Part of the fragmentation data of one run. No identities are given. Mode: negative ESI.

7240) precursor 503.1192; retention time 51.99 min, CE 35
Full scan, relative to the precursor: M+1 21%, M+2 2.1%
strong (>30%): 299.091 488.376 489.171
medium (5-30%): 284.115 285.074 298.170 300.156 444.209
weak (<5%): 283.114 342.192 443.128

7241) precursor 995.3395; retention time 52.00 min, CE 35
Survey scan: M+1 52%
strong (>30%): 525.022 563.429 729.714 789.495 819.400 908.476 950.994 965.460 977.129
medium (5-30%): 368.225 523.654 753.688 935.716

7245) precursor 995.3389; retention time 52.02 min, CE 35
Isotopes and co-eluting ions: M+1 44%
strong (>30%): 605.408 656.659 695.166 753.449 777.689 818.266 819.507 933.496
medium (5-30%): 508.853 545.436 907.434 950.966 951.776

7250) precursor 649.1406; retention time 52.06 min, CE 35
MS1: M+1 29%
strong (>30%): 473.356 588.062 589.192 605.189 606.208 607.271 630.167 631.256
medium (5-30%): 422.151 471.479 472.321 481.113 503.259 545.041 586.778 604.498 613.073
weak (<5%): 499.191 523.339 568.273 600.233 603.304

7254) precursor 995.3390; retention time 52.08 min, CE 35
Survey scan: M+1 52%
strong (>30%): 449.265 545.024 657.615 729.529 774.517 819.478 863.383 951.688 977.394
medium (5-30%): 563.148 713.777 902.067 935.676

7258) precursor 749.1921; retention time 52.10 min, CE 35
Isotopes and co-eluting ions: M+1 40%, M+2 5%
strong (>30%): 705.065
medium (5-30%): 300.113 647.148 661.152 687.162 701.135 703.162 731.308
weak (<5%): 587.154 658.291 730.247

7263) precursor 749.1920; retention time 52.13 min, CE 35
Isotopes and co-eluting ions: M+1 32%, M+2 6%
strong (>30%): 705.033
medium (5-30%): 647.164 661.138 687.143
weak (<5%): 300.195 587.288 701.386 703.162 731.206

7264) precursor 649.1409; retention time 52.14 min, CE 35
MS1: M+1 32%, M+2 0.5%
strong (>30%): 588.160 589.200 607.307
medium (5-30%): 472.263 473.350 503.102 587.238 605.261 606.288 630.398 631.372
weak (<5%): 600.352 602.615 604.348

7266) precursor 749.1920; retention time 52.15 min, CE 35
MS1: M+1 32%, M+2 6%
strong (>30%): 524.429 573.757 574.483 662.083 689.609 702.427 703.456 704.216 705.545 706.250 720.260 731.288 732.257
medium (5-30%): 523.389 530.460 545.376 554.798 573.137 629.583 658.551 663.575 688.755

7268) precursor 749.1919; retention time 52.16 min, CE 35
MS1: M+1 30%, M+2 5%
strong (>30%): 661.125 705.095
medium (5-30%): 647.142 687.201 731.244
weak (<5%): 300.146 587.242 605.143 701.189

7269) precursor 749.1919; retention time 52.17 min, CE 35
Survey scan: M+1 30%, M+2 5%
strong (>30%): 313.226 573.404 702.160 703.817 705.876 731.464 732.359
medium (5-30%): 400.109 417.869 524.313 548.294 553.434 574.153 588.340 598.237 605.873 618.261 688.244 690.428 706.625 719.917 732.966

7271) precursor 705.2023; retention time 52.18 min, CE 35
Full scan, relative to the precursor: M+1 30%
strong (>30%): 661.096 687.097
medium (5-30%): 587.187 605.202 647.209
weak (<5%): 659.266

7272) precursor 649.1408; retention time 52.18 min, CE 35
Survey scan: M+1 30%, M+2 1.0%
strong (>30%): 474.336 475.485 505.311
medium (5-30%): 315.169 417.094 469.464 487.272 489.300 518.784 519.463 553.249 557.339 589.300 590.193 591.109 607.200 609.351 621.335 631.760 632.558 633.495
weak (<5%): 473.215

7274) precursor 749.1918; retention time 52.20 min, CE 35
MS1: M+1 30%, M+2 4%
strong (>30%): 546.343 570.124 573.602 574.520 596.166 621.210 660.096 702.550 704.140 705.062 706.223 731.498 732.388 741.387
medium (5-30%): 300.127 374.362 472.030 605.458 606.201 647.925 663.505 689.453

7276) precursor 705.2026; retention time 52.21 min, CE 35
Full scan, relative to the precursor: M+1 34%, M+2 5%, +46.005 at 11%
strong (>30%): 661.197 687.170
medium (5-30%): 587.272 605.215 647.197
weak (<5%): 659.087

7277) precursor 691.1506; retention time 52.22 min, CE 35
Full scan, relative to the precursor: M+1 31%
strong (>30%): 590.307
medium (5-30%): 259.216 532.320 589.244 591.335 631.159 658.225 659.278 673.220
weak (<5%): 337.046 515.442 531.260 615.164 630.424 647.011 647.941 672.276

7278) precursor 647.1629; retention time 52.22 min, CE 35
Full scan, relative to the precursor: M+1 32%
strong (>30%): 587.218 605.251

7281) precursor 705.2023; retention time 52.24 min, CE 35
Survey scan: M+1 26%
strong (>30%): 661.119
medium (5-30%): 587.208 605.156 647.264 687.138

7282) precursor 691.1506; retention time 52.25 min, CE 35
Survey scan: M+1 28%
strong (>30%): 590.288
medium (5-30%): 532.222 589.208 591.313 646.982 658.246 659.161 673.224
weak (<5%): 337.021 515.461 631.204 672.231

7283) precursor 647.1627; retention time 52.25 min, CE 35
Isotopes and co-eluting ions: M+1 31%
strong (>30%): 587.169 605.157

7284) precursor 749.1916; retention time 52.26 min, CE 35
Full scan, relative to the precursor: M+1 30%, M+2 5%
strong (>30%): 575.380 707.158
medium (5-30%): 329.407 371.120 385.260 397.177 415.327 417.358 477.014 485.201 523.633 583.547 586.960 589.402 639.721 646.209 663.394 690.717 691.592 704.788 706.313 733.216

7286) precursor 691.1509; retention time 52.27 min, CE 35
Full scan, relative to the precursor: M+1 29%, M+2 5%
strong (>30%): 590.258
medium (5-30%): 532.399 589.235 591.313 658.241
weak (<5%): 515.388 569.192 631.456 672.410 673.300

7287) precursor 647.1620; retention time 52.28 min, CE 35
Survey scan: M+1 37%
strong (>30%): 587.147 605.170

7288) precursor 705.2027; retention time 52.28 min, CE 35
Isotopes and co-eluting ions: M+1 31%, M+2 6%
strong (>30%): 662.260 688.148
medium (5-30%): 588.227 660.070 661.305 687.228
weak (<5%): 543.227 545.924 563.063 564.197 587.393 605.224 606.302

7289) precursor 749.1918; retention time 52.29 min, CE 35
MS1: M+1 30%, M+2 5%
strong (>30%): 707.286 709.051
medium (5-30%): 336.953 387.215 413.995 415.095 544.551 571.120 573.578 587.391 589.071 647.221 657.292 661.113 665.194 689.586 690.580 691.392 705.598 721.279 732.701 733.498

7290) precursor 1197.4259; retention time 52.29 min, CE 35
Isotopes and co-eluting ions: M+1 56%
strong (>30%): 927.555 1021.361 1179.218
medium (5-30%): 474.438 545.152 557.625 563.073 589.447 633.478 651.481 749.027 753.196 760.282 806.035 901.755 909.130 923.714 926.789 1020.557 1119.585
weak (<5%): 630.764 1107.294

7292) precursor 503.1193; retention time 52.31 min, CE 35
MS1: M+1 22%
strong (>30%): 299.169 488.238
medium (5-30%): 284.034 298.040 443.217
weak (<5%): 283.104 297.072 313.118 341.038

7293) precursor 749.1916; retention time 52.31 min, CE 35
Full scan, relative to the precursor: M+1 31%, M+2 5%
strong (>30%): 371.272 415.172 691.296 706.333 707.194 709.406 733.279
medium (5-30%): 438.852 510.502 529.553 530.341 545.276 563.198 648.373 663.482 665.357 673.177 679.420 708.572 715.249 723.127 734.867

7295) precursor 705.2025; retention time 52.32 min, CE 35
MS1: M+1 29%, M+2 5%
strong (>30%): 662.219 688.240
medium (5-30%): 588.247 659.978 661.094
weak (<5%): 546.038 564.213 606.263 687.085

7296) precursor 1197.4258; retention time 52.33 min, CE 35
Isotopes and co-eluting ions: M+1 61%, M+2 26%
strong (>30%): 475.307 545.211 651.433 927.486
medium (5-30%): 563.324 589.262 633.626 747.535 790.837 909.401 926.430 1021.536 1103.352 1165.658 1167.242 1178.988
weak (<5%): 1149.166

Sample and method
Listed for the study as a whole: Petroselinum crispum, blank sample
Mass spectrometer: LTQ-FT (Thermo Fisher Scientific)
Sample: organism: Petroselinum crispum; treatment: greenhouse grown; tissue: shoot; cultivar: Paramount
Dataset: LC-MS analysis of parsley
Accession: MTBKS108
